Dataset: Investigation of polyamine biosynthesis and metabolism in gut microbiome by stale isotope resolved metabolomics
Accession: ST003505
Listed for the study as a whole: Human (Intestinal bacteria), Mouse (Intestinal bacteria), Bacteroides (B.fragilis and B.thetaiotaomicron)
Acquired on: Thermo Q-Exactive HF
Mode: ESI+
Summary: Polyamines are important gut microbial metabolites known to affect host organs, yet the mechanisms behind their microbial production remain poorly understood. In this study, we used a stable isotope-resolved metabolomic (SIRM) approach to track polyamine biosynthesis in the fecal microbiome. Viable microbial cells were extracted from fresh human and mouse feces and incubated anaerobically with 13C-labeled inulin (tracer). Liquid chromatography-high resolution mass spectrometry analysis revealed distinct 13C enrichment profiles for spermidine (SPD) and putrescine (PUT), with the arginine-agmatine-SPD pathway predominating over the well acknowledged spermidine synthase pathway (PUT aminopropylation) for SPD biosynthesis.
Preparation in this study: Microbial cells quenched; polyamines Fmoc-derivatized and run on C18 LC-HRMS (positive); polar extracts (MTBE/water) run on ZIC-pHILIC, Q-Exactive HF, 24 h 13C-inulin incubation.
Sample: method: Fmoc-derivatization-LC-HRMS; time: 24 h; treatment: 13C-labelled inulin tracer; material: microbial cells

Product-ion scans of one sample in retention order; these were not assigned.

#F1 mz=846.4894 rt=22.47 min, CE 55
• (71.0897,88%)
• (111.4833,78%)
• (156.2145,78%)
• (202.9240,100%)
• (273.5718,85%)

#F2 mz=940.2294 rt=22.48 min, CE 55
• (72.6871,92%)
• (73.7348,77%)
• (87.8454,86%)
• (146.8174,89%)
• (260.8408,100%)

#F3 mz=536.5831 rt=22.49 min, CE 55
• (69.2461,93%)
• (70.3146,95%)
• (99.7600,83%)
• (174.3121,93%)
• (192.2780,82%)
• (203.4110,96%)
• (376.5970,100%)

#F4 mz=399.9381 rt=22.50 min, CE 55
• (50.3963,72%)
• (52.6590,73%)
• (54.6446,85%)
• (60.4671,79%)
• (71.4801,86%)
• (75.1520,94%)
• (77.5729,76%)
• (82.5780,86%)
• (89.7324,97%)
• (113.1416,84%)
• (283.5406,100%)
• (293.5996,90%)
• (361.6661,92%)
• (378.2583,93%)

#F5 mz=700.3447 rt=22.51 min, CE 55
• (89.9882,91%)
• (160.7975,100%)
• (275.2747,90%)
• (547.7974,85%)

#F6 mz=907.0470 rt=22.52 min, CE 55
• (135.8193,98%)
• (207.8901,94%)
• (256.1739,87%)
• (403.3619,88%)
• (527.6738,100%)

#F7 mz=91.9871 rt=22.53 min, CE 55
• (58.5248,93%)
• (64.8840,100%)
• (65.6399,98%)
• (74.0850,95%)
• (79.4761,93%)
• (88.1145,91%)

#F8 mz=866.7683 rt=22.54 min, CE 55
• (60.8326,76%)
• (65.9053,90%)
• (76.8808,76%)
• (260.6582,100%)

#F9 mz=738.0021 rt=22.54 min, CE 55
• (55.8877,66%)
• (58.3618,87%)
• (60.5360,69%)
• (60.8004,66%)
• (79.2210,89%)
• (84.4023,74%)
• (105.5197,86%)
• (168.3307,78%)
• (219.3108,73%)
• (682.3207,100%)

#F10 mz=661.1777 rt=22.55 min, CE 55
• (109.9583,77%)
• (241.0711,80%)
• (361.2030,84%)
• (374.0659,81%)
• (559.9356,85%)
• (618.2911,100%)
• (640.9564,90%)

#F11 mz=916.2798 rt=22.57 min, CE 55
• (64.8298,74%)
• (66.2096,71%)
• (67.8337,85%)
• (74.4864,78%)
• (78.4666,84%)
• (78.7486,73%)
• (86.3574,77%)
• (96.5076,68%)
• (97.3248,82%)
• (221.5255,100%)
• (628.3561,89%)
• (803.0732,100%)

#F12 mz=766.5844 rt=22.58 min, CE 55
• (59.3338,83%)
• (69.9021,73%)
• (69.9259,75%)
• (70.1186,81%)
• (101.4949,100%)
• (390.4074,99%)

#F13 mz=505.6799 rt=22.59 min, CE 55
• (140.0155,91%)
• (175.8294,96%)
• (239.2959,92%)
• (484.0275,100%)

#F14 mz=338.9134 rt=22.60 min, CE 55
• (108.8180,85%)
• (141.7655,88%)
• (239.7850,88%)
• (254.5744,100%)

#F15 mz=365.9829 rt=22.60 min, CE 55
• (53.9473,72%)
• (63.0309,100%)
• (116.0565,89%)
• (227.9137,89%)
• (347.0104,99%)

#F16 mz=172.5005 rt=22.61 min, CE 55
• (54.5749,93%)
• (62.9707,89%)
• (79.0932,90%)
• (97.8454,100%)
• (148.2815,94%)

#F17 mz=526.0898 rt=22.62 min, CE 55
• (53.0663,76%)
• (66.0619,87%)
• (110.0494,93%)
• (132.9775,90%)
• (200.9514,100%)
• (203.2167,79%)

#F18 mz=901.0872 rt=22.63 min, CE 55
• (80.0137,69%)
• (96.3279,80%)
• (101.7984,72%)
• (157.6859,68%)
• (174.6369,75%)
• (196.7214,100%)
• (346.5578,76%)
• (762.9939,93%)

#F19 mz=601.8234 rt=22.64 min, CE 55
• (63.0297,94%)
• (63.2693,82%)
• (73.7270,88%)
• (143.7293,90%)
• (144.4136,100%)
• (451.9763,99%)

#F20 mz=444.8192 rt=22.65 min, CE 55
• (54.0507,67%)
• (55.3906,69%)
• (57.7811,61%)
• (72.5815,68%)
• (73.6261,68%)
• (81.5733,67%)
• (82.1505,64%)
• (97.6168,70%)
• (240.3445,74%)
• (281.1098,100%)
• (333.2191,80%)

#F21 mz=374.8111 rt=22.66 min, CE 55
• (83.8803,73%)
• (124.0755,73%)
• (131.0671,73%)
• (193.1633,93%)
• (265.9917,100%)

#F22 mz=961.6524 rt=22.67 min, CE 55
• (69.4052,81%)
• (191.3332,88%)
• (263.5524,100%)
• (277.5832,93%)
• (404.7964,96%)

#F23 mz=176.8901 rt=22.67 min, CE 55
• (59.1921,81%)
• (64.1574,88%)
• (89.1106,85%)
• (100.2937,100%)
• (129.0277,96%)

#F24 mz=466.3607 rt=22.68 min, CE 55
• (52.4921,72%)
• (52.5874,72%)
• (55.9904,74%)
• (57.5145,81%)
• (108.6600,86%)
• (136.6507,90%)
• (142.2162,80%)
• (157.7139,94%)
• (279.6760,100%)
• (342.0382,88%)

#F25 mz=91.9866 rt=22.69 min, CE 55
• (52.8328,94%)
• (61.4226,96%)
• (65.9183,100%)
• (76.8285,96%)
• (86.3314,96%)

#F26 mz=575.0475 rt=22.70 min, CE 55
• (50.2051,67%)
• (58.7227,77%)
• (62.0746,75%)
• (88.6047,79%)
• (102.6486,100%)
• (138.5395,79%)
• (150.8708,91%)

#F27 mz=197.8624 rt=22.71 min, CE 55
• (54.5358,81%)
• (55.7987,77%)
• (92.8040,100%)
• (134.2180,98%)
• (147.4511,99%)
• (186.3712,98%)

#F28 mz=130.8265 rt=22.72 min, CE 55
• (53.8696,74%)
• (54.1100,76%)
• (55.7783,88%)
• (60.9622,67%)
• (62.6113,81%)
• (69.6962,86%)
• (79.0899,100%)
• (97.9302,95%)

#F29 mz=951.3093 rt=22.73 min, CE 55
• (94.1229,83%)
• (111.9548,81%)
• (326.7984,87%)
• (400.7030,87%)
• (750.0326,100%)

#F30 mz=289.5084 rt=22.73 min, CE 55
• (51.4351,83%)
• (61.7148,75%)
• (93.1100,95%)
• (130.7966,97%)
• (248.0544,100%)
• (267.4368,97%)

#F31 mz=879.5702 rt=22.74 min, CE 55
• (61.7968,75%)
• (70.6059,69%)
• (73.6371,77%)
• (122.7959,100%)
• (325.9778,83%)
• (343.4337,98%)

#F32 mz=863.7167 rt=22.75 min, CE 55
• (62.6595,84%)
• (79.8654,84%)
• (117.6957,82%)
• (125.7687,100%)

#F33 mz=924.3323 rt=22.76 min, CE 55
• (66.3207,87%)
• (69.3308,75%)
• (69.7637,72%)
• (75.3857,70%)
• (87.2439,79%)
• (185.8421,83%)
• (213.0494,87%)
• (855.5894,100%)

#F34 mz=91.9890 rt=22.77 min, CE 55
• (54.3736,75%)
• (57.3165,87%)
• (61.7024,100%)
• (67.5798,89%)
• (69.3446,88%)
• (80.8181,100%)

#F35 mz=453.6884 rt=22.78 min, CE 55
• (70.8443,74%)
• (99.7351,100%)
• (130.9348,90%)
• (205.6194,92%)
• (213.6864,84%)
• (291.6909,86%)
• (385.2194,98%)

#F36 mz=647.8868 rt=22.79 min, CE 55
• (56.9897,76%)
• (57.1451,73%)
• (66.2236,100%)
• (79.4904,79%)
• (103.1869,83%)
• (112.9114,82%)
• (134.7341,93%)
• (139.4694,96%)
• (334.9234,93%)

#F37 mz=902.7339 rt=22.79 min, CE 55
• (125.9248,87%)
• (268.9277,97%)
• (478.3303,100%)
• (577.0586,90%)
• (609.1907,92%)
• (618.5919,92%)
• (647.0649,88%)

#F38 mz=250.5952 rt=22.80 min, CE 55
• (51.3939,63%)
• (55.3026,75%)
• (55.4551,64%)
• (80.8271,72%)
• (111.1936,85%)
• (136.9492,100%)
• (137.2278,83%)
• (149.4465,84%)

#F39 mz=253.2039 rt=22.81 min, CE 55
• (51.3683,78%)
• (61.1545,80%)
• (66.8127,81%)
• (71.4443,85%)
• (135.7712,94%)
• (138.5020,90%)
• (141.2576,87%)
• (200.7414,100%)

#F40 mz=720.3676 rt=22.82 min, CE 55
• (62.0010,74%)
• (72.9862,72%)
• (253.8847,100%)
• (703.9388,94%)
